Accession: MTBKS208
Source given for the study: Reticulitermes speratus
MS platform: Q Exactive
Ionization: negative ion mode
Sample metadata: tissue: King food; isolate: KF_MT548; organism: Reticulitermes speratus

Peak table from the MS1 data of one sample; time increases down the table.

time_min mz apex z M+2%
21.49 498.7880 4.0e5 - -
21.49 352.8556 3.7e5 1 -
21.49 529.8059 3.1e5 - -
21.49 557.8373 2.5e5 - -
21.49 465.7897 2.4e5 - -
21.49 496.7931 1.6e5 - -
21.49 467.7887 1.6e5 - -
21.49 509.8006 1.4e5 1 -
21.49 660.7140 1.3e5 1 -
21.49 336.8605 1.2e5 - -
21.49 507.8009 8.5e4 1 -
22.16 352.8557 3.2e5 - -
22.16 469.7843 3.0e5 - -
22.16 511.7957 2.3e5 1 -
22.16 348.8615 1.2e5 - -
22.35 369.3397 1.7e5 1 -
22.38 469.7842 3.7e5 - -
22.38 352.8558 3.7e5 1 -
22.38 511.7956 3.5e5 1 -
22.38 500.7879 3.4e5 - -
22.38 348.8614 2.3e5 - -
22.38 507.8014 1.0e5 1 77
22.41 498.7892 1.0e5 - -
22.60 500.7878 8.7e5 - -
22.60 469.7841 6.5e5 - -
22.60 352.8558 4.7e5 - -
22.60 511.7956 4.7e5 1 -
22.60 498.7882 3.7e5 - -
22.60 348.8614 2.0e5 - -
22.60 366.9079 8.6e4 - -
22.96 500.7881 1.0e5 - -
22.96 511.7957 1.0e5 - -
23.12 397.3348 2.6e5 1 4
23.20 469.7840 5.7e5 - -
23.20 500.7878 5.5e5 - -
23.20 511.7955 5.3e5 1 -
23.20 352.8558 2.5e5 1 2
23.20 498.7896 1.4e5 - -
23.20 509.8006 9.6e4 - -
23.37 500.7880 4.4e5 - -
23.37 469.7843 3.4e5 - -
23.37 511.7957 3.4e5 - -
23.37 352.8559 2.6e5 - -
23.37 660.7141 2.4e5 - -
23.37 502.7834 1.7e5 - -
23.37 348.8615 1.6e5 - -
23.37 498.7897 8.9e4 - -
23.55 637.4370 6.6e5 1 10
23.86 469.7841 6.9e6 - -
23.86 511.7952 5.6e6 - -
23.86 352.8562 2.5e6 - -
23.86 507.8021 1.1e6 - -
23.86 509.8014 1.1e6 1 -
23.86 348.8621 9.5e5 - -
23.86 498.7921 9.2e5 - -
23.86 390.8736 7.6e5 - -
23.86 362.8783 5.0e5 1 -
23.86 366.9085 4.6e5 1 -
23.86 231.9328 4.6e5 - -
23.86 350.8607 3.5e5 - -
23.86 503.7863 2.9e5 - -
23.86 504.7834 2.6e5 - -
23.86 505.8066 1.9e5 - -
23.86 379.8659 1.5e5 - -
23.86 432.8240 1.3e5 - -
23.86 351.8708 1.2e5 - -
23.86 420.8444 1.2e5 1 -
23.86 416.8500 1.1e5 - -
23.86 370.0051 1.1e5 - -
23.86 436.8186 1.0e5 - -
23.86 388.8783 9.6e4 - -
23.86 250.9833 9.1e4 1 -
23.86 299.9210 9.1e4 - -
23.86 309.8584 8.7e4 - -
23.86 484.8394 8.6e4 - -
23.89 336.8609 8.9e4 - -
24.15 383.3554 9.1e5 1 4
24.15 467.3175 1.1e5 1 8
24.24 500.7879 1.0e6 - -
24.24 511.7956 7.4e5 - -
24.24 498.7891 3.1e5 - -
24.24 352.8558 3.1e5 - -
24.24 507.8012 1.3e5 - -
24.27 348.8615 8.8e4 - -
24.40 671.3987 1.1e5 1 30
24.50 500.7882 1.3e5 - -
24.77 469.7841 2.9e5 - -
24.77 352.8558 1.8e5 - -
25.02 410.8678 9.9e4 - -
25.16 327.2924 2.0e5 1 -
25.19 352.8557 1.7e5 - -
25.19 509.8006 1.1e5 - -
25.28 673.4136 4.5e5 1 32
25.59 500.7877 1.1e6 - -
25.59 469.7840 1.0e6 - -
25.59 352.8556 6.0e5 - -
25.59 498.7877 3.9e5 - -
25.59 509.8006 2.1e5 1 -
25.59 348.8612 1.7e5 - -
25.59 507.8009 1.6e5 - -
